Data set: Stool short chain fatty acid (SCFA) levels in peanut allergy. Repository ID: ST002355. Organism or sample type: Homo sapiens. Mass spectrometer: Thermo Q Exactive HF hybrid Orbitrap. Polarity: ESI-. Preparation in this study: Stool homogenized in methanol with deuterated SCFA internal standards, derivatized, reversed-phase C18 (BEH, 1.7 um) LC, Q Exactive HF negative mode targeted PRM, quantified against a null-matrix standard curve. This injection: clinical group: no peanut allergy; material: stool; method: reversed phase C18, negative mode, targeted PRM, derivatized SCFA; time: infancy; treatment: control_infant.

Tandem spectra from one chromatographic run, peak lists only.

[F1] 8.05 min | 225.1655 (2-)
ions = [(107.0366, 5), (137.0346, 100), (152.0453, 11), (182.1008, 22)]

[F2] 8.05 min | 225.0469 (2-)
ions = [(107.0365, 4), (137.0346, 100), (152.0454, 9), (182.1008, 19), (207.0959, 3)]

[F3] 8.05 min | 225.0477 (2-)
ions = [(107.0365, 4), (137.0346, 100), (152.0455, 10), (182.1008, 30), (207.0965, 4)]

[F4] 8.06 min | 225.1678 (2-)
ions = [(107.0365, 5), (137.0346, 100), (152.0453, 11), (182.1007, 25), (207.0957, 4)]

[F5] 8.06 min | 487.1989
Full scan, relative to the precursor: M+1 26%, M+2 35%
ions = [(146.8304, 21), (149.9421, 18), (225.1068, 100), (245.3039, 19)]

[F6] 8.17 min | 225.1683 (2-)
ions = [(106.0285, 4), (107.0365, 6), (122.0237, 4), (137.0347, 100), (150.0191, 4), (152.0453, 57), (152.0572, 9), (182.1009, 41), (207.0956, 5)]

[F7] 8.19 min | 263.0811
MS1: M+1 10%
ions = [(137.0344, 11), (152.0457, 5), (182.1005, 7), (225.1070, 100), (227.1110, 3)]

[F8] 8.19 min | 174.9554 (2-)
ions = [(116.9278, 3), (118.9652, 22), (146.9602, 100), (174.9554, 10)]

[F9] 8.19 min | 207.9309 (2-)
ions = [(66.9468, 3), (73.6072, 3), (87.9241, 86), (88.9319, 7), (90.8591, 4), (90.9473, 4), (92.9369, 3), (95.1095, 4), (103.9192, 100), (104.9270, 14), (104.9618, 3), (105.9343, 12), (106.9422, 7), (118.9422, 8), (123.9451, 11), (145.9305, 4), (153.6838, 4), (159.3730, 3), (179.9357, 24)]

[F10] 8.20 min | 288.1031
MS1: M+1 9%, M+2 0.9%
ions = [(61.9872, 100)]

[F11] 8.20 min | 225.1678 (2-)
ions = [(107.0365, 5), (122.0239, 6), (137.0347, 100), (152.0455, 54), (178.0250, 4), (182.1010, 36), (207.0958, 6)]

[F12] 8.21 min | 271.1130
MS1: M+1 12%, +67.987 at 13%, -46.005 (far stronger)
ions = [(139.1372, 18), (152.0451, 21), (167.0417, 16), (225.1072, 100), (268.8937, 17)]

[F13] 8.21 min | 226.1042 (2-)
ions = [(68.6429, 3), (83.8609, 3), (123.0275, 6), (129.2697, 4), (132.0604, 3), (137.0348, 63), (138.0384, 100), (152.0452, 33), (152.0569, 5), (153.0492, 46), (153.0609, 7), (179.0291, 4), (182.1006, 9), (183.1042, 57), (208.1000, 11)]

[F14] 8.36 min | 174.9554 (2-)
ions = [(116.9275, 3), (118.9652, 21), (146.9602, 100), (174.9553, 10)]

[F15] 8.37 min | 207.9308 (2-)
ions = [(80.2327, 3), (82.3787, 3), (87.9241, 89), (88.9316, 9), (90.6051, 4), (101.9392, 5), (103.9191, 100), (104.2316, 3), (104.9265, 14), (105.9346, 10), (106.9421, 7), (118.1055, 3), (118.5124, 3), (118.9422, 6), (119.2905, 4), (123.9449, 12), (145.9292, 4), (166.0609, 5), (179.9352, 27), (214.6245, 3), (217.6996, 4)]

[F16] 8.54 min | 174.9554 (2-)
ions = [(118.9652, 21), (146.9602, 100), (174.9554, 10)]

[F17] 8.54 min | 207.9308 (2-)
ions = [(69.8092, 4), (75.3095, 4), (83.4480, 4), (87.9242, 85), (88.9319, 9), (101.9399, 5), (103.9191, 100), (104.9268, 12), (105.9348, 13), (106.9428, 6), (118.9423, 6), (123.9454, 10), (141.0931, 4), (145.9295, 6), (179.9360, 19), (203.2591, 4)]

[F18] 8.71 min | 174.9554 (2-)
ions = [(116.9277, 3), (118.9652, 19), (146.9603, 100), (174.9553, 10)]

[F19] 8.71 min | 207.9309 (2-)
ions = [(79.5750, 4), (87.9241, 78), (88.9319, 10), (103.9191, 100), (104.9270, 11), (105.9348, 12), (106.9426, 7), (117.6616, 3), (118.9429, 4), (123.9455, 9), (145.9297, 4), (166.0614, 6), (179.9363, 21), (189.6896, 3)]

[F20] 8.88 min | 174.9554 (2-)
ions = [(116.9273, 3), (118.9651, 20), (146.9603, 100), (174.9555, 11)]

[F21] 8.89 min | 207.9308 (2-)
ions = [(87.9241, 86), (88.9319, 5), (103.9191, 100), (104.9269, 10), (105.9345, 11), (106.9424, 8), (118.9426, 4), (123.9451, 8), (139.5168, 4), (145.9295, 6), (153.3281, 4), (166.0615, 3), (179.9350, 22)]

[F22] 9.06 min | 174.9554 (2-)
ions = [(116.9275, 4), (118.9651, 22), (146.9602, 100), (174.9554, 11)]

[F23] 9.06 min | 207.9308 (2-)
ions = [(56.9413, 3), (83.4416, 4), (87.9241, 76), (88.2463, 3), (88.9320, 7), (99.0628, 4), (101.9398, 5), (103.9191, 100), (104.9266, 15), (105.9350, 11), (106.9423, 7), (111.3816, 3), (117.6598, 4), (118.9426, 7), (123.9455, 8), (128.8021, 4), (129.4460, 4), (135.2585, 4), (145.9295, 5), (166.0612, 4), (178.2342, 4), (179.9352, 23)]

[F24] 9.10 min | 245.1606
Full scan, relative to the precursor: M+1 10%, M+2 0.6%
ions = [(107.0364, 2), (137.0346, 40), (138.0405, 4), (153.0519, 4), (201.1472, 2), (202.1547, 4), (245.1603, 100)]

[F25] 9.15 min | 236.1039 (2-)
ions = [(107.0366, 3), (137.0347, 61), (152.0459, 7), (193.0977, 6), (236.1040, 100)]

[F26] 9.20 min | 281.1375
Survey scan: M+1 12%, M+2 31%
ions = [(137.0350, 9), (153.0517, 5), (245.1605, 100)]

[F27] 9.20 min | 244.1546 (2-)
ions = [(107.0363, 1), (122.0235, 2), (137.0347, 27), (138.0411, 3), (150.0187, 1), (152.0455, 1), (153.0517, 11), (154.0700, 2), (178.0248, 1), (200.1421, 2), (201.1478, 4), (244.1542, 100)]

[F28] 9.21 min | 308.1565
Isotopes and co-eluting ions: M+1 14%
ions = [(61.9872, 100)]

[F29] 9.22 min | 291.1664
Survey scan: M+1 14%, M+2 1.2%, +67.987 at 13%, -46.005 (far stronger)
ions = [(80.0370, 6), (137.0356, 9), (245.1604, 100), (258.0648, 6)]

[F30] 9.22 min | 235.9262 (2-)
ions = [(73.8433, 5), (87.9241, 75), (88.9319, 32), (90.9477, 6), (101.3687, 5), (101.9400, 29), (102.9476, 46), (103.9191, 100), (104.9268, 12), (105.9349, 6), (106.9426, 14), (137.0349, 33), (143.4084, 5), (145.9301, 51), (146.9377, 54), (164.9308, 9), (171.8658, 5), (190.9279, 15), (193.0966, 6), (201.1844, 5), (201.5621, 5)]

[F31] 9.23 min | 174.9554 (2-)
ions = [(118.9651, 21), (146.9602, 100), (174.9553, 11)]

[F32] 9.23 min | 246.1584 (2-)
ions = [(108.0401, 4), (122.0236, 6), (123.0271, 8), (137.0347, 91), (138.0386, 100), (139.0449, 10), (153.0517, 37), (154.0560, 44), (155.0730, 9), (179.0278, 4), (202.1521, 15), (203.1577, 26)]

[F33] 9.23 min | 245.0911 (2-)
ions = [(107.0363, 4), (122.0237, 7), (137.0346, 100), (138.0410, 12), (150.0188, 5), (153.0518, 39), (154.0694, 7), (178.0253, 4), (201.1484, 7), (202.1544, 12)]

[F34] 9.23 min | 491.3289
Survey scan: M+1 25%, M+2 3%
ions = [(137.0345, 12), (153.0522, 9), (156.8671, 3), (204.1475, 4), (245.1605, 100), (333.1192, 3)]

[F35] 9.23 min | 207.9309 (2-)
ions = [(64.4394, 4), (87.9241, 87), (88.9321, 6), (101.9396, 5), (103.9191, 100), (104.9270, 14), (105.9346, 11), (106.9425, 6), (118.9425, 6), (123.9449, 9), (145.9298, 7), (166.0617, 5), (175.4619, 4), (179.9359, 21)]

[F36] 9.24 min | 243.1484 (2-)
ions = [(107.0364, 1), (122.0242, 2), (137.0346, 27), (138.0404, 2), (152.0450, 1), (153.0518, 10), (154.0695, 1), (178.0247, 1), (182.1625, 1), (199.1356, 2), (200.1420, 4), (226.1522, 1), (243.1479, 100)]

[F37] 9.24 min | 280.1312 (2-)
ions = [(137.0345, 6), (153.0517, 4), (244.1543, 100)]

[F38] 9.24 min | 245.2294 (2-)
ions = [(107.0360, 5), (122.0232, 6), (137.0347, 100), (138.0410, 10), (150.0186, 4), (153.0518, 44), (154.0691, 7), (178.0250, 5), (201.1482, 6), (202.1541, 15), (227.1498, 3)]

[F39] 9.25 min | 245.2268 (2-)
ions = [(107.0362, 3), (122.0234, 7), (137.0347, 100), (138.0411, 10), (150.0184, 5), (153.0519, 46), (154.0700, 8), (178.0255, 6), (201.1474, 9), (202.1547, 15)]

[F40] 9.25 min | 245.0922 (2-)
ions = [(107.0363, 5), (122.0238, 8), (137.0347, 100), (138.0411, 10), (150.0186, 5), (153.0519, 43), (154.0692, 7), (178.0253, 4), (201.1482, 7), (202.1543, 17), (227.1496, 3)]

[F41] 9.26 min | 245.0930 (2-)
ions = [(107.0367, 3), (122.0235, 7), (137.0346, 100), (138.0409, 9), (150.0182, 4), (153.0518, 45), (154.0691, 5), (155.0750, 3), (178.0251, 4), (201.1487, 8), (202.1541, 16), (227.1502, 3)]

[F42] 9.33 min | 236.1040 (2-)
ions = [(107.0365, 1), (122.0236, 2), (137.0347, 31), (150.0186, 1), (151.0500, 3), (152.0456, 18), (178.0247, 2), (193.0972, 5), (218.0928, 1), (236.1038, 100)]

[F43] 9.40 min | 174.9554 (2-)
ions = [(116.9277, 3), (118.9652, 20), (146.9602, 100), (174.9552, 11)]

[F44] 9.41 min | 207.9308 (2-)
ions = [(67.3573, 4), (71.2262, 3), (71.9722, 4), (87.9242, 87), (88.4435, 4), (88.9319, 9), (94.1862, 4), (103.9191, 100), (104.9269, 12), (105.9345, 9), (106.9421, 8), (111.2531, 5), (118.9426, 9), (123.9454, 11), (145.9291, 8), (179.9355, 26)]

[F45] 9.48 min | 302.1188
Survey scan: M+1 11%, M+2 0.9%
ions = [(61.9871, 100)]

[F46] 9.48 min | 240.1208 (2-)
ions = [(71.0682, 5), (106.0285, 4), (107.0370, 4), (108.0398, 5), (122.0240, 6), (123.0275, 7), (137.0347, 89), (138.0385, 100), (151.0215, 3), (151.0503, 6), (152.0448, 48), (153.0497, 59), (165.0615, 5), (179.0277, 4), (193.1252, 4), (196.1175, 6), (197.1200, 57), (222.1156, 10)]

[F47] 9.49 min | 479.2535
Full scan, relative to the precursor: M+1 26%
ions = [(55.9667, 3), (137.0344, 14), (152.0453, 10), (173.0153, 3), (239.1227, 100)]

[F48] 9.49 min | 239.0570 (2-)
ions = [(71.0682, 4), (106.0284, 4), (107.0367, 5), (122.0238, 6), (137.0347, 100), (150.0187, 4), (151.0503, 8), (152.0457, 63), (164.0583, 4), (178.0249, 3), (196.1166, 38), (221.1125, 5)]

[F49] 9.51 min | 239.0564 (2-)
ions = [(71.0682, 5), (106.0287, 4), (107.0363, 5), (122.0236, 7), (137.0347, 100), (150.0190, 3), (151.0501, 8), (152.0457, 62), (164.0584, 4), (178.0256, 4), (192.1218, 3), (196.1167, 34), (221.1120, 5)]

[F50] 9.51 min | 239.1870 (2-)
ions = [(71.0683, 5), (106.0288, 4), (107.0366, 4), (122.0237, 6), (137.0347, 100), (150.0187, 3), (151.0506, 8), (152.0457, 59), (164.0582, 4), (178.0250, 4), (196.1167, 32), (221.1117, 5)]

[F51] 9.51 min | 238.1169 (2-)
ions = [(106.0291, 2), (107.0367, 2), (122.0238, 5), (137.0347, 42), (151.0382, 1), (151.0504, 4), (152.0457, 25), (178.0250, 4), (195.1105, 11), (196.1166, 3), (220.1059, 2), (238.1165, 100)]

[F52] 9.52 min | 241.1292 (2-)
ions = [(71.0684, 1), (106.5320, 1), (107.0370, 1), (124.0284, 1), (137.0347, 10), (138.0385, 10), (139.0395, 13), (152.0237, 1), (152.0448, 5), (153.0483, 5), (154.0507, 7), (156.2452, 1), (194.1265, 1), (196.1162, 2), (197.1196, 1), (198.1220, 8), (223.1187, 2), (241.1282, 100)]

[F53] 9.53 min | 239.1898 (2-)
ions = [(106.0286, 3), (107.0362, 5), (122.0234, 4), (137.0347, 100), (151.0501, 7), (152.0456, 58), (196.1165, 32), (221.1125, 6)]

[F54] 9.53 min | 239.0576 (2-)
ions = [(71.0682, 4), (106.0285, 4), (107.0364, 5), (122.0240, 7), (137.0347, 100), (150.0188, 4), (151.0503, 8), (152.0456, 55), (164.0583, 4), (178.0248, 4), (196.1166, 36), (221.1125, 5)]

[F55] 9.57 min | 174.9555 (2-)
ions = [(116.9273, 4), (118.9652, 20), (146.9602, 100), (174.9556, 10)]

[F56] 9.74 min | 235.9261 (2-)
ions = [(54.7580, 4), (65.4765, 4), (67.3713, 3), (79.8297, 3), (87.9241, 73), (88.9322, 25), (90.9476, 9), (101.9399, 19), (102.9476, 33), (103.9191, 100), (104.9265, 4), (105.9349, 6), (106.9422, 11), (109.8463, 4), (145.9302, 35), (146.9376, 44), (161.7119, 3), (164.9291, 10), (190.9270, 12)]

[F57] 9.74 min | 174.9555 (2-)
ions = [(118.9652, 20), (146.9603, 100), (174.9556, 9)]

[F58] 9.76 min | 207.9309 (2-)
ions = [(60.0167, 4), (62.2331, 4), (70.1651, 5), (87.9242, 94), (88.9316, 9), (103.9192, 100), (104.2238, 5), (104.9266, 20), (105.9347, 17), (106.9421, 12), (117.8342, 4), (118.9420, 5), (123.9453, 11), (132.5583, 5), (145.9297, 6), (151.0385, 4), (166.4989, 5), (179.9356, 22)]

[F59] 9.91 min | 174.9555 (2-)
ions = [(116.9279, 3), (118.9651, 22), (146.9603, 100), (174.9555, 11)]

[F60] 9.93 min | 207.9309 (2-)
ions = [(72.1754, 4), (87.9241, 86), (88.9317, 8), (103.9190, 100), (104.9269, 14), (105.9348, 9), (106.9423, 10), (123.9453, 13), (145.9300, 7), (154.0874, 5), (179.9361, 24)]

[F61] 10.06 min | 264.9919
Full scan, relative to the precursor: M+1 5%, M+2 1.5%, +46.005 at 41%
ions = [(68.9946, 56), (112.9845, 100), (130.9916, 4), (194.9881, 4), (264.9915, 5)]

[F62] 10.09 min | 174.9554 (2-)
ions = [(118.9652, 21), (146.9603, 100), (174.9554, 10)]

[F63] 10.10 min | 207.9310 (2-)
ions = [(55.1581, 4), (87.9242, 80), (103.9193, 100), (104.9267, 13), (105.9347, 9), (106.9426, 6), (118.9422, 9), (123.9451, 8), (137.0346, 7), (139.1863, 4), (166.0608, 8), (179.9361, 20), (193.9552, 4), (219.2078, 4)]
